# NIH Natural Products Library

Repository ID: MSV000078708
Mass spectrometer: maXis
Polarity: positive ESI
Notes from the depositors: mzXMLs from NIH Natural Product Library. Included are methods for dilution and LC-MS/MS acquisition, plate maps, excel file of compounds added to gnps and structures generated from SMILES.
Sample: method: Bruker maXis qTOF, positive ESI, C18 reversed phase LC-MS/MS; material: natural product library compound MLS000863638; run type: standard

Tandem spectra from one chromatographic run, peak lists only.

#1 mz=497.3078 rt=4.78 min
273.124:100 268.187:31 274.128:24 246.137:23 100.039:22 245.131:18 191.121:14 174.098:14 189.110:14 265.086:14

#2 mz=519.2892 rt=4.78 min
394.213:100 213.106:40 313.116:34 519.296:32 395.225:31 294.123:25 425.078:20 168.986:17 484.065:17 276.738:17

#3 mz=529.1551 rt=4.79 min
174.055:100 265.086:89 250.179:68 239.074:66 146.061:62 336.127:61 240.066:39 99.935:37 216.007:36 408.108:33

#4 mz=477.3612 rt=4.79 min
250.178:100 271.301:23 251.183:16 110.064:15 252.182:15 260.935:14 417.281:14 225.950:11 368.890:11 225.054:11

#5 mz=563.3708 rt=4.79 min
563.376:100 163.110:11 544.655:9 337.123:8 152.049:7 400.455:7 250.167:6 374.900:6 485.204:6 450.144:6

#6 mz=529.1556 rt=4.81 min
265.086:100 336.127:67 146.059:61 239.069:56 250.179:55 174.055:52 337.129:44 310.110:30 342.261:30 266.093:27

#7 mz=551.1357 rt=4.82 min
242.044:100 250.179:68 551.134:66 170.051:46 185.063:41 267.099:39 184.974:38 326.116:38 474.128:38 143.030:36

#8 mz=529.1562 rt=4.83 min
239.072:100 265.089:82 250.179:79 146.061:76 336.126:40 342.268:39 174.055:38 482.382:37 266.091:28 337.132:26

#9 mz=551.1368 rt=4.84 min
242.044:100 480.141:71 504.395:54 213.061:51 322.207:49 242.099:47 166.942:41 225.112:41 301.138:40 115.958:39

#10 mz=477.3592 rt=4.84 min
250.179:100 235.032:29 436.180:17 390.178:14 187.094:13 419.104:12 456.123:12 116.942:12 155.018:12 253.029:12

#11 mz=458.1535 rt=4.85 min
456.122:100 143.084:98 393.835:96 265.099:95 203.070:93 188.101:91 265.001:87 456.224:87 160.109:84 261.015:84

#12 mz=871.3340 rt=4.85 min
436.176:100 187.099:50 390.172:31 437.178:29 203.072:17 218.119:17 160.112:14 143.087:13 206.125:12 204.074:11

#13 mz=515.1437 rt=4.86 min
188.067:100 324.170:85 492.122:44 318.069:40 278.070:38 213.094:37 370.174:37 474.121:35 480.148:32 475.125:31

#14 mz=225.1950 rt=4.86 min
143.115:100 100.113:45 96.936:28 109.100:27 101.999:24 207.223:21

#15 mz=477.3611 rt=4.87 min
250.178:100 251.181:34 187.099:31 448.254:26 419.112:23 304.074:22 203.072:22 242.038:22 105.065:21 118.060:21

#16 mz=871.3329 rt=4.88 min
436.177:100 437.180:36 187.099:31 390.170:20 143.087:13 203.069:11 206.118:9 204.103:8 231.066:8 438.176:6

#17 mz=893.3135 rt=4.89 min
458.158:100 459.163:20 460.166:13 517.243:6 242.915:6 518.233:6 248.732:6 533.683:5 315.808:5 398.180:5

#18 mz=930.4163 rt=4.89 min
302.187:100 330.183:68 217.098:43 303.191:24 331.188:14 259.144:9 274.195:9 163.124:7 147.055:6 191.119:6

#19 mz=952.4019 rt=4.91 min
517.240:100 518.243:26 324.170:19 188.068:18 370.174:15 519.245:9 325.181:5 371.177:5 352.163:4 520.251:4

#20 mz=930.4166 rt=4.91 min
302.187:100 330.182:46 217.098:31 303.194:28 274.190:12 331.186:11 163.122:8 517.250:8 259.144:7 147.060:6

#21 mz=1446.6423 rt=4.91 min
517.240:100 518.244:48 188.068:14 324.171:7 519.242:7 370.181:6 539.220:4 520.252:4 352.165:4 207.986:3

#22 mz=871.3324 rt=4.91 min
436.180:100 437.155:59 447.183:41 533.195:40 390.171:39 412.036:39 518.256:37 574.182:36 158.096:36 325.172:35

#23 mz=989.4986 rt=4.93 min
302.188:100 330.181:70 217.096:47 303.185:29 331.190:26 305.148:17 561.210:16 539.234:12 555.199:11 147.062:10

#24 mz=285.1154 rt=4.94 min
157.004:100 176.041:97 217.101:87 246.049:86 261.052:86 273.055:86 283.105:84 156.135:81 245.054:81 131.073:79

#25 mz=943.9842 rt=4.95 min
943.990:100 332.107:51 785.199:48 589.169:45 683.851:42 369.093:39 853.451:39 349.046:39 467.065:39 158.898:37

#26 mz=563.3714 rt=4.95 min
561.353:100 563.378:78 248.045:34 382.056:33 388.871:31 164.925:29 173.098:26 432.944:24 220.932:23 310.136:23

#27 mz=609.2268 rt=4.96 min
264.141:100 231.035:50 222.095:42 265.139:38 116.069:33 146.023:30 293.128:28 322.107:27 232.031:27 337.925:26

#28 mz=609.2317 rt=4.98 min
264.134:100 462.152:86 222.089:81 217.044:56 607.395:53 466.172:51 201.047:49 109.120:47 129.874:47 146.027:46

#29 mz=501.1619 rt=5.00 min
239.070:100 146.061:84 265.086:38 310.113:31 240.072:21 174.056:18 336.121:17 266.090:15 147.067:15 160.883:13

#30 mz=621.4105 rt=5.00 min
621.419:100 147.098:17 108.942:16 232.920:14 434.120:14 454.830:13 215.042:13 267.040:12 499.187:12 262.106:11

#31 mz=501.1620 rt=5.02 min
239.071:100 146.059:79 265.089:55 336.124:32 237.089:24 266.093:21 174.054:19 310.104:17 337.125:17 240.074:16

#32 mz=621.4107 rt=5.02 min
621.417:100 161.153:12 264.137:11 147.072:11 370.788:11 475.971:10 535.109:10 269.018:9 316.009:9 356.333:8

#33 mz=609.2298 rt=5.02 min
146.024:100 276.145:50 222.096:46 192.001:45 264.137:44 458.134:44 397.140:42 507.788:41 350.083:40 420.816:40

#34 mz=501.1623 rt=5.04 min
265.086:100 239.071:90 146.061:88 174.051:32 336.123:30 240.074:26 132.044:22 310.106:16 178.078:16 266.089:16

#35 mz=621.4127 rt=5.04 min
621.418:100 146.095:4 110.108:3 340.192:3 139.074:3 440.884:3 202.035:3 461.775:3 619.797:3 253.887:2

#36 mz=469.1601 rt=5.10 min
187.100:100 275.022:72 217.088:55 218.125:53 128.060:52 171.047:46 304.085:46 131.084:40 274.122:40 159.083:39

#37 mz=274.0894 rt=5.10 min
205.073:100 158.098:79 147.035:61 139.005:57 187.107:57 252.064:56 140.030:54 261.064:53 128.071:49 223.046:49

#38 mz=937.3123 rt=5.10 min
506.149:100 937.312:96 488.140:65 473.173:49 450.190:45 472.173:45 507.147:41 713.727:32 489.135:31 495.161:30

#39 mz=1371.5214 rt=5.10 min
472.174:100 473.178:32 474.181:16 450.200:6 494.159:4 202.908:3 922.362:3 805.596:3 462.204:2 205.990:2

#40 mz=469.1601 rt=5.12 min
217.088:100 245.075:98 188.101:97 144.078:64 115.069:58 217.041:56 230.013:55 172.110:54 450.191:54 162.016:53

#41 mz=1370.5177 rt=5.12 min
472.175:100 473.176:38 474.180:18 264.823:14 494.149:12 472.041:11 464.298:11 1135.465:10 1244.890:10 530.104:10

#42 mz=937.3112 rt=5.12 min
506.148:100 494.152:46 488.135:41 524.150:40 189.106:28 450.199:27 489.152:27 216.063:26 507.157:26 525.057:26

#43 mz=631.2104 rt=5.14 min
631.206:100 283.064:76 340.090:58 611.231:58 240.879:57 322.926:53 539.110:52 193.029:48 256.084:48 433.984:47

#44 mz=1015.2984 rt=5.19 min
519.153:100 520.160:32 541.130:11 333.079:9 521.175:9 521.144:6 189.029:6 397.414:6 541.196:6 181.072:6

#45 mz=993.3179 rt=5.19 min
497.173:100 451.165:76 452.175:42 498.170:40 188.071:30 130.066:27 265.087:26 214.110:20 453.173:19 159.092:18

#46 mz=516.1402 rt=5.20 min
333.071:100 265.087:87 130.066:65 188.074:58 451.172:52 197.039:38 215.052:32 215.110:32 266.105:31 170.058:31

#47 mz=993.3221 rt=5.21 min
497.173:100 451.168:100 452.170:39 498.173:37 188.072:37 130.066:31 265.086:29 479.160:15 159.091:14 214.109:12

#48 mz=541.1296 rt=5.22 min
424.487:100 249.063:96 538.292:87 361.999:83 188.070:82 498.610:70 245.204:69 224.928:68 249.090:68 304.089:68

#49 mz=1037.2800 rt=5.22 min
541.134:100 542.138:80 543.141:45 519.150:21 318.176:21 249.055:19 374.072:19 522.219:19 237.103:17 739.088:17

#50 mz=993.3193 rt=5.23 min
497.165:100 451.161:86 188.076:83 159.094:49 265.087:37 130.067:36 380.113:35 498.163:32 131.068:32 541.133:29

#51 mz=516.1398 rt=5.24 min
333.072:100 237.093:69 184.012:58 283.034:56 159.094:55 343.985:55 158.965:52 210.069:52 215.056:48 265.086:47

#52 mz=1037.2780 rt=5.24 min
541.137:100 542.139:29 933.628:20 336.065:20 107.966:19 249.065:19 445.995:19 283.074:19 656.151:19 915.557:19

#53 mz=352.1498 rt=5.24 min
239.068:100 240.076:58 169.074:50 275.157:50 177.072:47 207.117:47 197.946:46 284.040:44 231.056:42 284.167:42

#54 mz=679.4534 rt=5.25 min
679.462:100 541.145:7 535.613:6 249.075:6 609.319:6 535.148:6 215.049:6 298.929:6 299.290:6 416.809:6

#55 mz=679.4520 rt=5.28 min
679.459:100 535.124:3 606.810:3 389.078:3 568.953:2 594.678:2 225.099:2 499.703:2 330.892:2 644.962:2

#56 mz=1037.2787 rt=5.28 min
541.132:100 542.135:62 543.140:42 237.109:21 553.151:20 722.040:20 1033.297:19 453.079:18 609.137:18 372.165:17

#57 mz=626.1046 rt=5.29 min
541.134:100 283.047:41 292.138:35 304.087:35 135.007:33 217.032:30 271.082:30 451.771:29 396.962:29 554.144:29

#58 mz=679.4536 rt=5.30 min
679.461:100 565.119:3 140.081:2 452.096:2 356.687:2 647.137:2 541.616:2 499.863:2 656.930:2 130.069:2

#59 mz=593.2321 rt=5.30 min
234.091:100 276.138:49 233.083:23 235.094:23 147.083:19 216.082:19 277.143:13 236.090:9 146.023:8 132.059:8

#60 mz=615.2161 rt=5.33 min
615.224:100 212.090:24 234.102:23 518.169:22 500.147:21 339.082:20 472.174:19 212.057:18 571.215:16 588.210:13
